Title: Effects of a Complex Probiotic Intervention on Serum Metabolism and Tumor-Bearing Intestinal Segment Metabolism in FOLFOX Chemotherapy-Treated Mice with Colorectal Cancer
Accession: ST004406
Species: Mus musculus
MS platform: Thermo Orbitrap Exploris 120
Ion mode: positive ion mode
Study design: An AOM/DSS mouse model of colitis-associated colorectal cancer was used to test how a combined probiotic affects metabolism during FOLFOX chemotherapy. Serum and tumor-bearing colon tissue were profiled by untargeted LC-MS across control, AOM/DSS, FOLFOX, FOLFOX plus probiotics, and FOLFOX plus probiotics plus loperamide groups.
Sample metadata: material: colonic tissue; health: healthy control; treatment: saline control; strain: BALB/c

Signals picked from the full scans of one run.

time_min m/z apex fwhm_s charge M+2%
1.99 448.317 1.3e6 3 - -
1.99 943.649 6.8e5 3 - -
1.99 124.039 6.2e5 3 - -
1.99 216.063 5.1e5 3 - -
2.00 921.666 3.5e6 3 1 -
2.00 919.653 3.3e6 5 1 -
2.00 538.386 2.6e6 3 1 -
2.00 935.684 2.5e6 3 1 -
2.00 903.619 1.8e6 4 1 -
2.00 288.217 8.3e5 3 - -
2.00 486.293 8.0e5 3 - -
2.00 264.107 3.1e5 9 - -
2.01 893.635 3.7e6 2 - -
2.01 462.333 2.2e6 3 - -
2.01 554.417 2.2e6 3 - -
2.01 422.303 1.9e6 3 - -
2.01 474.298 1.3e6 3 - -
2.01 877.603 1.0e6 3 1 -
2.01 397.270 6.4e5 3 - -
2.01 113.583 4.0e5 3 - -
2.01 353.232 2.8e5 7 - -
2.01 319.162 2.6e5 3 - -
2.02 552.401 2.2e6 3 1 -
2.02 88.112 1.2e6 2 - -
2.02 198.062 9.0e5 3 - -
2.02 532.309 7.1e5 3 - -
2.02 901.602 6.8e5 3 - -
2.02 289.150 6.6e5 3 - -
2.02 730.375 5.8e5 3 - -
2.02 484.277 4.6e5 3 - -
2.02 357.117 4.0e5 4 - -
2.02 199.999 3.1e5 5 - -
2.03 386.290 3.5e6 3 1 -
2.03 384.274 3.0e6 3 1 -
2.03 127.098 1.3e6 3 - -
2.03 534.319 1.0e6 3 - -
2.03 374.229 9.5e5 3 - -
2.03 538.350 7.6e5 3 - -
2.03 536.334 6.2e5 3 - -
2.03 286.201 5.7e5 5 - -
2.03 158.012 3.9e5 6 - -
2.03 650.395 3.5e5 6 - -
2.03 672.408 3.3e5 7 - -
2.03 327.141 2.8e5 4 - -
2.03 560.152 2.7e5 3 - -
2.03 760.585 2.6e5 7 - -
2.03 178.090 2.4e5 3 - -
2.04 510.355 3.4e6 5 1 -
2.04 332.218 2.9e6 4 1 -
2.04 548.369 1.5e6 3 - -
2.04 536.372 9.5e5 4 1 -
2.04 128.143 7.4e5 16 - -
2.04 380.131 6.5e5 5 - -
2.04 196.080 6.2e5 4 - -
2.04 564.343 6.0e5 3 - -
2.04 314.146 5.2e5 8 - -
2.04 118.032 4.9e5 14 - -
2.04 370.173 4.3e5 4 - -
2.04 404.143 4.3e5 7 - -
2.04 199.001 4.1e5 5 - -
2.04 354.200 3.9e5 3 - -
2.04 546.354 3.8e5 4 - -
2.04 302.207 3.7e5 3 - -
2.04 186.112 3.5e5 5 - -
2.04 576.128 3.5e5 4 - -
2.04 174.102 2.9e5 7 - -
2.04 172.083 2.8e5 5 - -
2.04 104.992 2.7e5 3 - -
2.04 694.422 2.6e5 10 2 -
2.04 382.147 2.5e5 3 - -
2.04 181.133 2.3e5 18 - -
2.04 343.101 2.3e5 3 - -
2.05 534.353 1.2e6 3 - -
2.05 434.264 8.7e5 3 - -
2.05 450.238 4.5e5 3 - -
2.05 550.328 4.2e5 3 - -
2.05 374.290 3.8e5 4 - -
2.05 113.071 3.8e5 17 - -
2.05 258.109 3.7e5 4 - -
2.05 177.066 3.1e5 18 - -
2.06 155.129 3.3e6 16 - -
2.06 83.060 2.3e6 29 1 -
2.06 540.366 8.1e5 3 - -
2.06 544.338 4.4e5 3 - -
2.06 567.356 3.0e5 3 - -
2.06 372.008 2.7e5 8 - -
2.06 392.022 2.5e5 9 - -
2.07 111.055 3.7e6 5 1 -
2.07 104.107 3.6e6 16 - -
2.07 88.112 3.3e6 4 - -
2.07 114.066 1.8e6 34 1 -
2.07 326.148 8.7e5 3 - -
2.07 310.174 8.6e5 3 - -
2.07 141.139 3.9e5 18 - -
2.07 677.376 3.8e5 4 1 -
2.07 162.066 3.7e5 17 - -
2.07 810.600 3.4e5 7 - -
2.07 541.339 3.1e5 3 - -
2.07 385.343 3.1e5 3 - -
2.07 257.149 2.8e5 4 - -
2.07 213.160 2.7e5 3 - -
2.07 100.112 2.4e5 20 - -
2.08 426.321 3.6e6 4 1 4
2.08 274.201 2.6e6 3 1 -
2.08 108.055 1.7e6 13 - -
2.08 508.341 1.5e6 3 1 -
2.08 273.048 1.0e6 5 1 -
2.08 383.327 6.7e5 3 - -
2.08 274.274 6.1e5 32 1 -
2.08 257.074 5.8e5 5 - -
2.08 88.087 5.7e5 6 - -
2.08 834.609 5.6e5 3 - -
2.08 345.177 4.5e5 6 - -
2.08 699.358 4.2e5 4 1 -
2.08 316.042 4.0e5 10 - -
2.08 355.263 3.4e5 4 - -
2.08 782.569 3.3e5 7 - -
2.08 123.055 2.8e5 20 - -
2.08 454.351 2.8e5 3 - -
2.08 715.332 2.6e5 4 - -
2.08 312.139 2.4e5 3 - -
2.10 160.133 2.4e6 4 1 -
2.10 358.259 2.2e6 3 1 -
2.10 393.225 2.0e6 5 1 -
2.10 316.309 1.1e6 2 2 -
2.10 409.199 9.3e5 5 1 -
2.10 174.038 8.7e5 4 - -
2.10 335.222 8.1e5 7 - -
2.10 190.012 7.8e5 4 - -
2.10 349.096 7.6e5 4 - -
2.10 298.114 6.3e5 4 - -
2.10 518.322 5.9e5 3 - -
2.10 370.259 5.3e5 4 - -
2.10 331.015 5.1e5 5 - -
2.10 317.211 4.9e5 7 - -
2.10 166.072 4.1e5 4 - -
2.10 373.274 3.8e5 4 - -
2.10 367.159 3.4e5 6 - -
2.10 315.041 3.2e5 4 - -
2.10 146.092 3.1e5 5 - -
2.10 130.159 3.0e5 22 - -
2.10 416.301 2.8e5 5 - -
2.10 532.229 2.6e5 5 - -
2.10 534.296 2.5e5 3 - -
2.10 187.047 2.5e5 21 - -
2.10 516.255 2.4e5 5 - -
2.10 259.115 2.3e5 5 - -
2.10 341.243 2.3e5 3 - -
2.11 111.055 3.7e6 14 1 -
2.11 293.059 1.5e6 4 1 -
2.11 342.239 1.5e6 5 1 -
2.11 494.324 1.3e6 3 1 -
2.11 512.336 5.9e5 5 1 -
2.11 97.040 3.4e5 15 - -
2.11 129.066 3.2e5 20 - -
2.11 156.132 2.5e5 15 - -
2.11 164.082 2.4e5 18 - -
2.12 362.207 6.3e5 4 1 -
2.12 107.049 6.0e5 18 - -
2.12 554.382 4.9e5 3 - -
2.12 88.051 4.8e5 19 - -
2.12 70.029 3.8e5 16 - -
2.12 268.104 3.5e5 14 - -
2.12 126.102 3.1e5 30 - -
2.12 87.055 2.7e5 18 - -
2.12 168.065 2.7e5 17 - -
2.12 125.071 2.3e5 19 - -
2.13 120.056 7.3e5 18 - -
2.13 230.139 6.5e5 13 - -
2.13 381.311 4.4e5 3 - -
2.13 306.147 3.1e5 4 - -
2.13 110.071 3.1e5 31 - -
2.13 88.076 3.0e5 18 - -
2.13 224.095 2.6e5 3 - -
2.13 103.061 2.3e5 20 - -
2.14 163.050 1.3e6 26 - -
2.14 165.066 9.1e5 27 - -
2.14 291.097 8.6e5 5 1 -
2.14 200.128 7.4e5 12 - -
2.14 272.186 5.5e5 5 - -
2.14 275.124 5.0e5 3 - -
2.14 194.154 4.9e5 3 - -
2.14 470.325 4.1e5 3 - -
2.14 113.046 3.9e5 18 - -
2.14 123.941 3.5e5 24 - -
2.14 139.915 2.8e5 23 - -
2.15 379.296 2.2e6 3 - -
2.15 345.145 5.7e5 3 1 -
2.15 107.967 5.6e5 17 - -
2.15 148.039 5.2e5 16 - -
2.15 554.418 4.4e5 3 - -
2.15 340.137 3.7e5 3 - -
2.15 456.332 2.7e5 3 - -
2.15 302.171 2.6e5 3 - -
2.16 233.150 3.4e6 3 1 -
2.16 237.123 1.1e6 4 1 -
2.16 329.182 5.4e5 11 1 -
2.16 316.212 5.1e5 3 - -
2.16 158.154 3.6e5 8 - -
2.17 253.118 2.4e6 4 1 -
